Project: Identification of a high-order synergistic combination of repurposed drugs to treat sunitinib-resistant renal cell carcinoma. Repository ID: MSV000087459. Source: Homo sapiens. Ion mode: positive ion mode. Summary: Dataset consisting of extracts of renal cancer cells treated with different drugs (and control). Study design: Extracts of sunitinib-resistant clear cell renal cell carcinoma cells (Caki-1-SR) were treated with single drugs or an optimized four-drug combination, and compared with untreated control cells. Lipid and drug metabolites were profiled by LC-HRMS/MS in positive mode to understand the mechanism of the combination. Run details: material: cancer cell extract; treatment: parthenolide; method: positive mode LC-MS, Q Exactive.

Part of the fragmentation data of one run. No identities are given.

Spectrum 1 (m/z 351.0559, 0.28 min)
{80.948, 0.123}
{82.945, 0.051}
{114.066, 0.232}
{177.024, 0.040}
{207.027, 0.055}
{231.029, 0.034}
{239.105, 0.317}
{283.069, 1.000}
{293.025, 0.064}
{295.060, 0.031}
{315.005, 0.376}
{333.016, 0.171}
{351.057, 0.036}

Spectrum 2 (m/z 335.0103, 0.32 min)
{80.948, 0.297}
{82.945, 0.036}
{84.960, 0.062}
{96.921, 0.031}
{101.003, 0.073}
{160.835, 0.033}
{171.100, 0.030}
{176.989, 0.036}
{177.006, 0.032}
{214.892, 0.132}
{276.196, 0.031}
{276.229, 0.034}
{277.051, 0.545}
{289.017, 0.035}
{295.062, 1.000}
{317.043, 0.191}
{335.010, 0.972}

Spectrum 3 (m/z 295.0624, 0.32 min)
{80.948, 0.038}
{82.945, 0.019}
{84.960, 0.079}
{90.976, 0.021}
{96.921, 0.030}
{154.977, 0.021}
{156.974, 0.082}
{172.988, 0.030}
{174.985, 0.114}
{216.950, 0.043}
{216.977, 0.086}
{232.991, 0.019}
{234.960, 0.073}
{234.987, 0.215}
{248.965, 0.061}
{262.982, 0.023}
{271.954, 0.022}
{276.953, 0.016}
{277.051, 0.475}
{295.062, 1.000}

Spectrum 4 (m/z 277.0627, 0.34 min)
{80.948, 0.029}
{82.945, 0.035}
{84.960, 0.069}
{184.969, 0.022}
{216.950, 0.028}
{230.880, 0.020}
{230.929, 0.031}
{244.936, 0.063}
{244.971, 0.048}
{248.918, 0.020}
{248.940, 0.115}
{262.983, 0.028}
{277.060, 1.000}

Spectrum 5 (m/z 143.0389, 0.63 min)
{56.965, 0.080}
{70.013, 0.056}
{79.018, 0.369}
{84.960, 1.000}
{88.023, 0.211}
{97.007, 0.057}
{102.970, 0.183}
{120.023, 0.275}
{120.980, 0.052}

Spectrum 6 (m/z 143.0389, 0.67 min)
{56.965, 0.070}
{70.013, 0.053}
{79.018, 0.345}
{84.960, 1.000}
{88.023, 0.189}
{97.007, 0.057}
{102.970, 0.166}
{120.023, 0.267}
{120.980, 0.049}

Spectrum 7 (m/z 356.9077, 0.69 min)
{84.960, 0.052}
{90.977, 1.000}
{220.933, 0.333}
{277.012, 0.044}
{288.921, 0.470}

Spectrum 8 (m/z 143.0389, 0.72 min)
{56.965, 0.096}
{70.013, 0.087}
{79.018, 0.567}
{84.960, 1.000}
{88.023, 0.313}
{97.007, 0.073}
{102.970, 0.164}
{120.023, 0.325}
{120.980, 0.045}

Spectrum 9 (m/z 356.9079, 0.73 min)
{90.977, 1.000}
{165.159, 0.042}
{220.934, 0.416}
{288.920, 0.537}

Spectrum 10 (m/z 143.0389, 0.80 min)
{56.965, 0.140}
{70.013, 0.123}
{79.018, 1.000}
{84.960, 0.974}
{88.023, 0.664}
{97.007, 0.076}
{97.028, 0.032}
{102.970, 0.173}
{120.023, 0.338}
{120.980, 0.049}

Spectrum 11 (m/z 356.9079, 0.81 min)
{80.032, 0.033}
{90.977, 1.000}
{107.926, 0.031}
{109.940, 0.032}
{220.934, 0.386}
{288.920, 0.566}
{315.886, 0.047}
{320.858, 0.038}
{328.894, 0.035}

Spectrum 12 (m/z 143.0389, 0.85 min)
{56.965, 0.147}
{70.013, 0.121}
{79.018, 1.000}
{84.960, 0.796}
{88.023, 0.615}
{97.007, 0.065}
{102.970, 0.130}
{120.023, 0.304}
{120.980, 0.038}
